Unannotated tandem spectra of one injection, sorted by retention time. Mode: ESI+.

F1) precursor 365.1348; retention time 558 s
> 90.9763 10
> 99.1194 2
> 135.0026 2
> 158.9620 8
> 159.9684 3
> 163.0183 2
> 178.0577 2
> 184.8847 3
> 191.2034 2
> 198.8578 3
> 218.9219 3
> 220.0997 3
> 226.9484 17
> 230.9760 3
> 243.0971 2
> 253.9231 2
> 281.1132 3
> 294.9297 4
> 305.1678 2
> 363.1492 3
> 363.1776 4
> 365.1358 100

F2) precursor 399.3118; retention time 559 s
> 90.9784 5
> 131.0115 3
> 162.9940 7
> 168.0315 3
> 184.8895 8
> 226.9108 5
> 226.9516 6
> 230.9939 4
> 265.8949 3
> 269.1198 4
> 284.1167 3
> 284.8152 8
> 309.9229 4
> 325.1270 4
> 344.1533 3
> 353.0197 3
> 365.2642 3
> 389.3546 5
> 397.1819 10
> 397.3365 5
> 397.4664 4
> 399.3080 100

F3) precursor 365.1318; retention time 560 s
> 90.9772 18
> 92.9779 4
> 118.0767 2
> 158.9642 11
> 162.9970 9
> 170.0240 2
> 184.8950 2
> 185.1317 2
> 219.9340 3
> 226.9538 18
> 227.9556 3
> 231.0576 2
> 233.0105 2
> 251.0565 2
> 252.8793 4
> 279.1104 3
> 306.9827 2
> 320.8531 4
> 341.1334 2
> 361.2112 3
> 363.2110 2
> 365.1354 100

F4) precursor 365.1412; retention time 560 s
> 90.9774 100
> 127.0379 11
> 158.9603 40
> 174.0790 15
> 184.8900 14
> 193.0819 10
> 195.0860 11
> 205.0924 14
> 209.0700 13
> 226.9476 66
> 227.9607 22
> 243.0960 11
> 263.0227 13
> 270.9659 17
> 295.8918 11
> 296.8875 12
> 297.1188 10
> 362.6541 10
> 363.1135 16
> 363.1805 19
> 363.2232 11
> 363.2561 12

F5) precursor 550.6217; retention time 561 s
> 108.0434 7
> 126.0321 9
> 147.0200 15
> 158.9646 9
> 162.0082 8
> 211.1455 8
> 235.0218 8
> 240.0974 10
> 244.0675 7
> 275.0038 9
> 298.3458 21
> 310.8990 9
> 337.0987 8
> 388.8890 7
> 421.8470 8
> 433.2185 8
> 438.8753 7
> 485.2374 9
> 501.9307 7
> 547.3564 10
> 547.3898 9
> 550.6281 100

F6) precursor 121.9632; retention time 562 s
> 121.0668 5
> 121.0792 4
> 121.9658 100
> 122.0711 21
> 122.0967 31

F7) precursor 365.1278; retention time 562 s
> 90.9776 49
> 119.0492 11
> 135.1169 16
> 140.0662 17
> 158.9631 100
> 162.9985 21
> 169.0302 13
> 184.8880 22
> 195.9750 12
> 205.9583 17
> 222.9837 13
> 226.9499 35
> 227.2266 13
> 228.1124 15
> 230.9760 25
> 235.9654 17
> 252.8773 17
> 275.1616 17
> 363.0813 12
> 363.1397 12
> 363.1742 52
> 363.3242 16

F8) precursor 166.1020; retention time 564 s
> 81.0433 2
> 83.0595 3
> 84.0450 3
> 107.0600 7
> 123.0921 4
> 124.0866 89
> 125.0715 3
> 125.0841 5
> 148.0866 9
> 151.0101 2
> 166.0983 100

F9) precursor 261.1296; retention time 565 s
> 90.9763 23
> 95.0640 6
> 126.0236 10
> 136.0872 6
> 147.0774 5
> 158.9645 6
> 185.0905 4
> 215.1083 5
> 261.1308 100

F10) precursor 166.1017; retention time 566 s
> 81.0425 2
> 83.0616 2
> 107.0601 3
> 123.0954 4
> 124.0859 100
> 125.0681 6
> 125.0895 4
> 148.0845 10
> 149.0672 2
> 149.0957 2
> 150.0624 4
> 166.0981 96

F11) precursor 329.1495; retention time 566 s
> 85.0637 15
> 90.9766 100
> 105.0027 15
> 105.0367 16
> 124.0854 25
> 147.0589 21
> 147.0777 14
> 155.9666 13
> 158.9633 47
> 159.9688 21
> 162.8655 12
> 165.0997 15
> 172.9803 14
> 176.9771 21
> 179.0737 15
> 181.0833 16
> 182.8963 13
> 191.0213 17
> 207.1271 28
> 245.1092 12
> 247.0431 15
> 284.1585 15

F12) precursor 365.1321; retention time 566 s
> 80.9450 2
> 90.9787 16
> 143.0382 2
> 148.0445 2
> 158.9619 11
> 162.9925 2
> 163.0762 3
> 164.9617 2
> 184.8850 2
> 193.0844 2
> 196.1309 2
> 199.0010 2
> 226.9507 10
> 227.9509 2
> 228.0412 2
> 234.9482 2
> 263.1237 2
> 282.3026 2
> 294.8886 2
> 363.2104 2
> 363.2710 2
> 365.1374 100

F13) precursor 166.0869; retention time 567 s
> 80.9448 3
> 81.0430 4
> 82.9417 2
> 84.0457 4
> 85.0382 3
> 94.1118 3
> 123.0904 5
> 123.1218 2
> 124.0861 100
> 125.0824 16
> 148.0857 8
> 149.0771 3
> 150.0618 4

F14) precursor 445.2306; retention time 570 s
> 89.0616 6
> 123.0406 7
> 137.0568 5
> 139.0664 5
> 140.0757 6
> 162.9109 6
> 172.0136 5
> 179.0707 5
> 184.0715 6
> 237.1557 7
> 278.0410 7
> 309.1661 6
> 334.8123 5
> 355.8747 5
> 389.1627 10
> 399.2241 15
> 400.0733 8
> 404.9900 7
> 443.1312 7
> 443.2290 14
> 443.2625 14
> 443.3322 100

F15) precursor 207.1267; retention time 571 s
> 82.9440 6
> 83.0558 10
> 123.0473 7
> 124.0874 21
> 125.0646 5
> 147.0908 12
> 148.0849 15
> 149.0878 11
> 150.0706 7
> 161.1098 5
> 164.1228 6
> 165.1125 100
> 166.1035 8
> 190.1028 9

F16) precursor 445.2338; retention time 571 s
> 87.9773 5
> 147.0299 7
> 179.0735 15
> 184.8002 7
> 184.8864 6
> 189.1248 5
> 191.0173 5
> 226.9444 11
> 235.0372 9
> 242.0091 6
> 259.1312 5
> 296.0515 6
> 343.1615 8
> 354.8304 5
> 372.1958 5
> 389.1607 7
> 399.2394 20
> 400.1792 5
> 443.2207 14
> 443.2893 9
> 443.3382 64
> 445.2351 100

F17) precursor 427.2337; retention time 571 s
> 80.9425 20
> 87.9772 24
> 90.9755 45
> 96.9177 27
> 101.0699 41
> 123.0374 34
> 132.9714 26
> 137.0960 23
> 165.0715 22
> 191.0135 37
> 192.0635 22
> 221.1169 20
> 226.9563 40
> 233.0204 21
> 237.1108 31
> 299.1202 25
> 309.1636 21
> 372.1496 21
> 394.2378 31
> 425.2088 100
> 425.2893 22
> 427.2334 55

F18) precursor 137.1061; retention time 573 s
> 80.9487 6
> 104.0522 4
> 119.0674 9
> 120.0835 4
> 122.0868 4
> 137.1078 100

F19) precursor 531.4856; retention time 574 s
> 90.9781 21
> 98.0744 10
> 113.0919 11
> 118.9750 10
> 119.0816 8
> 148.9804 8
> 158.9648 22
> 163.0008 9
> 185.8846 9
> 213.9877 11
> 215.0906 11
> 226.9520 95
> 235.9661 10
> 263.9570 12
> 323.0129 10
> 329.1657 12
> 362.9308 10
> 366.0451 8
> 379.0003 9
> 529.3939 17
> 529.4606 16
> 531.4852 100

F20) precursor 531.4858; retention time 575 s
> 90.9779 5
> 132.9896 4
> 133.0876 3
> 147.0183 3
> 148.0088 5
> 158.9624 9
> 190.0157 6
> 195.9692 4
> 216.9315 5
> 226.9134 6
> 226.9515 32
> 227.9565 3
> 266.9044 3
> 295.8900 3
> 326.1333 3
> 352.1072 4
> 407.2538 3
> 436.9477 9
> 528.2513 4
> 529.2203 4
> 529.3609 4
> 531.4847 100

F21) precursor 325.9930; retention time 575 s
> 87.0399 6
> 87.9806 10
> 90.9765 100
> 91.0317 8
> 108.9914 11
> 158.9639 66
> 167.0346 6
> 175.0338 8
> 181.0612 8
> 189.0490 6
> 190.0204 7
> 190.9808 15
> 208.9115 6
> 223.9524 12
> 235.9121 10
> 243.1256 6
> 256.0118 7
> 259.0079 8
> 267.1186 9
> 286.3076 6
> 286.9894 6
> 324.2040 6

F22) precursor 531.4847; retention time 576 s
> 90.9769 4
> 158.9436 2
> 158.9617 6
> 162.9963 1
> 195.9444 2
> 226.9492 13
> 237.1072 2
> 258.8875 1
> 326.9967 1
> 347.1377 1
> 386.9297 2
> 389.1784 1
> 436.9281 2
> 454.9343 2
> 479.4645 1
> 521.4139 1
> 528.8806 1
> 529.2332 1
> 529.2926 1
> 529.3459 2
> 529.4039 2
> 531.4857 100

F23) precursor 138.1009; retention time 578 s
> 82.0656 18
> 83.0580 8
> 124.0631 8
> 138.1018 100

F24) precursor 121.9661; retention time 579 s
> 103.9537 4
> 121.9656 100

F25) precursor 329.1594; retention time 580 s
> 90.9767 26
> 95.0475 3
> 120.0440 4
> 124.0895 4
> 126.0305 5
> 138.0586 4
> 141.0892 4
> 148.0090 4
> 148.0866 4
> 149.0622 8
> 158.9621 29
> 197.0774 6
> 207.1254 20
> 215.1440 3
> 230.1590 4
> 277.2239 4
> 283.1436 4
> 284.1624 8
> 286.9940 4
> 327.2560 10
> 327.3059 3
> 329.1577 100

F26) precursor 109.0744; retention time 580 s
> 81.0689 5
> 109.0758 100

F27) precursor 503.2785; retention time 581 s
> 90.9717 8
> 97.1050 7
> 135.0044 14
> 164.0013 6
> 168.0072 6
> 184.8915 7
> 226.9603 8
> 269.1077 7
> 275.0987 8
> 288.2043 7
> 291.2370 6
> 312.8479 6
> 339.1880 6
> 365.1418 12
> 369.0004 8
> 432.8754 7
> 457.2713 17
> 478.3213 8
> 500.3867 7
> 501.3107 15
> 501.3760 12
> 503.2845 100

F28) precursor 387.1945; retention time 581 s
> 80.9419 8
> 105.0050 8
> 133.0866 8
> 155.9679 9
> 170.0322 11
> 179.1081 8
> 195.9660 11
> 197.0970 8
> 216.9271 19
> 219.0455 8
> 219.9789 8
> 227.0201 9
> 237.1106 10
> 283.1574 13
> 341.1896 13
> 351.2145 8
> 351.2801 9
> 385.1833 11
> 385.2169 11
> 385.2597 45
> 385.3022 14
> 387.1960 100

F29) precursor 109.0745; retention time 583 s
> 108.0720 11
> 109.0759 100

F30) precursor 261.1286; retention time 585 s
> 90.9736 51
> 125.0323 44
> 126.0314 100
> 138.0478 54
> 170.1137 51
> 174.1012 47
> 180.1120 56
> 193.0208 39
> 194.0411 46
> 216.1282 42
> 219.1454 35
> 219.9897 39
> 245.1045 33

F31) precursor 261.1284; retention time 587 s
> 90.9759 23
> 126.0268 11
> 191.0126 5
> 203.0757 5
> 261.1301 100

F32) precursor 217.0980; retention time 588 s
> 80.9479 100
> 90.9784 65
> 148.9402 20
> 158.9632 8
> 176.1272 15
> 194.1076 18

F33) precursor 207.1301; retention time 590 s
> 106.0736 12
> 124.0843 33
> 125.0850 22
> 131.0562 15
> 145.0747 12
> 147.0917 17
> 148.0519 11
> 148.0786 21
> 150.0652 21
> 150.1059 20
> 164.0973 12
> 165.1133 100
> 166.1009 29
> 167.0942 14
> 189.1132 10

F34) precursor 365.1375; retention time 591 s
> 90.9758 16
> 108.9843 3
> 123.0372 2
> 126.0279 2
> 158.9630 8
> 163.0746 2
> 171.0499 2
> 191.0170 2
> 193.0876 2
> 196.0663 2
> 207.1405 2
> 226.9517 8
> 227.0856 2
> 227.9553 3
> 231.1137 2
> 234.0166 2
> 243.0967 6
> 322.1741 2
> 322.9344 2
> 325.9904 2
> 363.2189 3
> 365.1350 100

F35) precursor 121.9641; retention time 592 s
> 81.0701 6
> 82.0664 12
> 83.0592 11
> 93.0695 10
> 95.0611 9
> 105.0672 8
> 121.9639 100

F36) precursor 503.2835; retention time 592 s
> 113.0615 6
> 169.0885 6
> 171.9933 6
> 173.9871 7
> 175.0310 7
> 200.9476 8
> 232.0160 6
> 269.0797 6
> 276.2153 8
> 295.8993 12
> 305.0578 6
> 337.1099 9
> 338.2655 8
> 354.9976 6
> 365.1953 10
> 368.9967 7
> 390.1770 6
> 400.2372 6
> 437.2696 8
> 501.2715 10
> 501.3264 27
> 503.2811 100

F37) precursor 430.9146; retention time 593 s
> 87.9792 5
> 90.9754 25
> 119.9686 8
> 140.9705 4
> 148.0056 6
> 158.9626 25
> 170.0340 6
> 191.0139 4
> 203.0962 4
> 226.9503 100
> 235.0397 6
> 263.1223 4
> 292.9105 4
> 295.0948 4
> 347.9795 4
> 359.2993 5
> 361.0042 9
> 361.2831 5
> 428.3101 24
> 429.1914 6
> 429.2838 20
> 429.3206 23

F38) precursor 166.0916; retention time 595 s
> 83.0607 8
> 107.0642 3
> 108.0075 4
> 121.9732 2
> 124.0863 100
> 125.0729 10
> 126.0744 3
> 148.0880 20
> 149.0842 8
> 150.0769 4

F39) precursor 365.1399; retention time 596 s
> 90.9763 14
> 92.9829 2
> 140.9638 3
> 158.9640 18
> 163.0005 4
> 170.0320 4
> 181.0843 4
> 213.9290 3
> 221.1183 3
> 226.9545 18
> 232.0936 2
> 234.0280 3
> 243.1031 6
> 245.1101 3
> 251.0902 2
> 253.9214 2
> 298.9716 3
> 310.0179 3
> 360.8120 3
> 363.1754 5
> 363.2191 3
> 365.1375 100

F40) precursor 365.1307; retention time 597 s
> 90.9768 74
> 158.9643 78
> 159.1183 6
> 161.0152 6
> 167.0668 6
> 213.9832 7
> 221.0461 7
> 223.0804 8
> 226.9507 100
> 228.9643 7
> 230.9853 12
> 231.0598 9
> 231.9915 8
> 243.0902 7
> 251.1343 7
> 279.9147 7
> 300.2130 7
> 303.1587 7
> 305.1791 8
> 329.1986 6
> 336.0060 11
> 363.2186 17

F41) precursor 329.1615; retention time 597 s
> 87.9772 5
> 90.9465 4
> 90.9760 34
> 107.9644 5
> 137.0528 5
> 149.0569 12
> 158.9670 11
> 181.0892 5
> 183.0700 5
> 195.9722 6
> 207.1278 4
> 217.1247 3
> 255.1065 11
> 269.1353 5
> 270.1296 4
> 271.0857 3
> 280.8810 6
> 290.1302 4
> 327.1773 4
> 327.2114 5
> 327.2379 4
> 329.1581 100

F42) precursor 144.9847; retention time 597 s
> 121.9659 100
> 123.9634 8
> 131.9620 11
> 144.9823 29

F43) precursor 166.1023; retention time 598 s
> 84.0450 3
> 96.0802 2
> 108.0707 3
> 120.9910 3
> 124.0866 100
> 125.0731 7
> 125.0856 8
> 148.0847 11
> 149.0688 4

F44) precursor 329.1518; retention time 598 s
> 87.9807 7
> 90.9770 25
> 104.0050 6
> 149.0560 10
> 151.0763 7
> 158.9519 5
> 181.0829 5
> 183.0573 10
> 186.2243 6
> 190.0240 6
> 190.9041 13
> 195.1080 6
> 207.1388 8
> 257.8852 7
> 263.9522 6
> 273.1223 7
> 283.1406 8
> 288.1570 5
> 304.0280 5
> 327.1083 6
> 327.2266 10
> 329.1566 100

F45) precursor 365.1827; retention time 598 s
> 90.9755 46
> 100.1138 15
> 125.0282 11
> 147.0201 16
> 152.9554 11
> 158.9648 100
> 162.9944 28
> 179.0702 18
> 213.0731 13
> 218.9969 10
> 226.9520 92
> 227.0278 11
> 227.9525 12
> 233.0246 11
> 234.9910 10
> 255.0129 10
> 267.1036 11
> 295.1112 10
> 295.1658 12
> 305.2053 16
> 345.2064 13
> 363.1739 22

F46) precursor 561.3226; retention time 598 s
> 90.9784 10
> 184.8873 6
> 191.0107 6
> 193.0829 6
> 195.9703 8
> 200.9496 6
> 221.1497 8
> 226.9534 14
> 235.9580 6
> 355.2537 6
> 361.2349 6
> 384.0935 7
> 420.9911 8
> 445.0875 6
> 494.2368 6
> 515.3174 12
> 546.5097 6
> 559.3677 71
> 559.5129 81
> 559.7781 6
> 559.8190 6
> 561.3221 100

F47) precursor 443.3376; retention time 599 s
> 88.0478 9
> 90.9818 8
> 152.9655 7
> 158.9666 10
> 168.9938 8
> 170.0393 7
> 174.0166 8
> 226.9515 8
> 238.9501 8
> 255.1311 11
> 273.0335 7
> 275.1243 7
> 315.1024 11
> 316.0773 8
> 329.1624 7
> 331.9430 10
> 341.1940 8
> 372.9691 7
> 379.2252 7
> 441.2470 8
> 441.3043 10
> 443.3344 100

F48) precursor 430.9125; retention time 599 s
> 90.9757 21
> 95.0476 5
> 135.0023 4
> 158.9628 28
> 163.0488 4
> 163.1471 4
> 167.0724 6
> 187.9941 4
> 199.1909 4
> 218.9340 5
> 226.9509 100
> 235.9744 5
> 313.1631 4
> 316.9700 6
> 336.1105 8
> 349.2294 5
> 375.1427 6
> 396.3262 4
> 428.2141 9
> 428.3009 10
> 429.2860 27
> 429.3450 7

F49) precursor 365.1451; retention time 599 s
> 90.9760 65
> 92.9814 7
> 153.0518 7
> 158.9641 63
> 163.0021 14
> 168.0406 7
> 184.8897 10
> 205.0854 9
> 209.0818 8
> 226.9525 100
> 226.9829 8
> 230.9831 10
> 243.1000 8
> 247.1658 7
> 255.0746 8
> 264.0345 8
> 265.1627 13
> 274.1808 8
> 306.1495 8
> 320.0541 7
> 363.1781 21
> 363.2137 16

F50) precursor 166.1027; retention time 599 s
> 83.0589 4
> 84.0439 3
> 107.0608 5
> 121.0769 2
> 124.0449 3
> 124.0863 100
> 125.0740 9
> 126.0760 3
> 148.0593 2
> 148.0902 7
> 149.0807 4
> 149.1138 3

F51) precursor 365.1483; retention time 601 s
> 90.9763 79
> 123.0825 16
> 125.0981 14
> 125.1318 14
> 139.9774 13
> 158.9635 94
> 169.0464 10
> 177.0720 11
> 181.0704 10
> 205.1237 12
> 213.9739 12
> 219.0757 12
> 223.0909 24
> 226.9520 100
> 237.1127 15
> 263.9701 12
> 289.1345 10
> 305.2433 10
> 343.9642 14
> 347.2148 13
> 363.1483 26
> 363.1870 16

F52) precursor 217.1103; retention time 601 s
> 80.9494 58
> 83.0550 17
> 90.9767 100
> 147.0946 16
> 162.8977 14
> 163.1440 14
> 172.0790 14
> 173.9821 17
> 176.1211 16
> 177.1126 18
> 203.1082 19

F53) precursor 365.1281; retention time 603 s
> 90.9758 100
> 147.0137 10
> 151.9810 10
> 158.9646 77
> 159.9556 8
> 163.0013 12
> 166.1218 19
> 193.0844 13
> 226.9050 8
> 226.9503 78
> 230.1065 13
> 233.0273 8
> 239.1255 9
> 243.0965 21
> 250.8774 9
> 250.9718 9
> 270.8895 8
> 277.1566 12
> 298.9668 9
> 349.1727 9
> 363.1670 10
> 363.1870 13

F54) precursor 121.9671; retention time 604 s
> 79.0502 3
> 80.9372 3
> 121.9659 100

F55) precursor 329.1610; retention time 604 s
> 87.9791 16
> 90.9772 100
> 91.9784 24
> 137.0548 28
> 140.0415 35
> 158.9635 81
> 176.0842 17
> 181.0810 14
> 184.8899 28
> 193.0866 19
> 197.0789 21
> 202.0949 27
> 207.1250 42
> 218.0770 14
> 231.1334 18
> 243.1294 21
> 245.1116 25
> 280.9979 24
> 283.1556 28
> 327.0806 20
> 327.2353 17
> 327.3742 15

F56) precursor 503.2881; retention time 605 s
> 101.0976 5
> 104.0041 5
> 213.0962 4
> 213.9732 4
> 226.2159 7
> 227.0260 7
> 231.0588 4
> 243.1345 7
> 252.8710 6
> 273.0829 5
> 298.9686 10
> 313.0905 4
> 333.2932 5
> 347.1727 5
> 359.2115 5
> 399.2438 4
> 433.2113 4
> 457.2896 4
> 461.1851 4
> 472.3170 6
> 501.3227 22
> 503.2837 100

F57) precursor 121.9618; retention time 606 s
> 89.0042 100

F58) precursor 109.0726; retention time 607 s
> 87.0035 5
> 88.0089 6
> 109.0753 100

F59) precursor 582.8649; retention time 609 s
> 87.0447 58
> 195.9776 100
> 200.1226 58
> 203.0370 64
> 235.9592 76
> 243.9417 40
> 258.9659 51
> 263.9582 99
> 303.9473 46
> 331.9461 41
> 332.9073 37
> 342.2426 41
> 368.9432 60
> 373.2611 37
> 399.9293 88
> 419.2277 41
> 426.9175 45
> 443.2465 40
> 467.9106 91
> 494.9199 53
> 535.9114 46
> 581.2822 78

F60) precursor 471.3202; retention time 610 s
> 123.0750 25
> 150.9673 20
> 158.9632 29
> 170.0297 21
> 196.0704 21
> 226.9471 29
> 253.9333 18
> 255.7517 18
> 259.0071 21
> 301.9305 22
> 336.1878 18
> 336.9276 18
> 336.9867 18
> 337.0972 100
> 337.9044 23
> 338.1100 27
> 357.1697 20
> 380.9901 22
> 422.7971 18
> 427.3095 24
> 469.2400 28
> 469.2821 29

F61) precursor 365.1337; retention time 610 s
> 87.9768 2
> 90.9764 22
> 107.0581 2
> 123.0382 2
> 158.9630 14
> 174.1316 2
> 181.0764 3
> 195.0945 2
> 199.0215 2
> 210.0223 2
> 226.9526 15
> 231.0611 3
> 233.0283 2
> 237.1226 2
> 247.0461 2
> 247.1616 2
> 252.8715 2
> 261.9693 2
> 309.1387 2
> 321.9082 2
> 352.8622 2
> 365.1368 100

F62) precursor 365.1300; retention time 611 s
> 90.9767 19
> 137.0564 2
> 158.9645 22
> 160.9736 5
> 162.9980 6
> 181.0748 2
> 184.8941 3
> 226.8587 3
> 226.9084 2
> 226.9501 23
> 227.9520 2
> 230.9854 2
> 235.1254 2
> 243.0876 4
> 253.8735 2
> 303.1848 2
> 319.1845 2
> 347.1657 2
> 347.2002 3
> 363.1810 4
> 363.2971 4
> 365.1350 100

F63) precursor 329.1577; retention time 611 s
> 90.9738 12
> 107.0616 5
> 137.0296 5
> 148.0108 4
> 151.0732 4
> 158.9617 23
> 163.1133 4
> 169.0737 8
> 173.9870 4
> 175.0306 5
> 190.9945 4
> 192.0350 5
> 197.0736 5
> 204.9756 4
> 207.1068 8
> 207.1275 11
> 211.0984 5
> 213.9749 5
> 255.1260 6
> 314.9977 6
> 327.1448 8
> 329.1573 100

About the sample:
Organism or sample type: Homo sapiens
Mass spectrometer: impact
Sample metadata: material: feces; method: C18 reverse phase, ESI positive, Maxis Impact HD; clinical group: healthy; extract: ethanol-water (9:1); time: day 0
Title: Malawi Legume Study
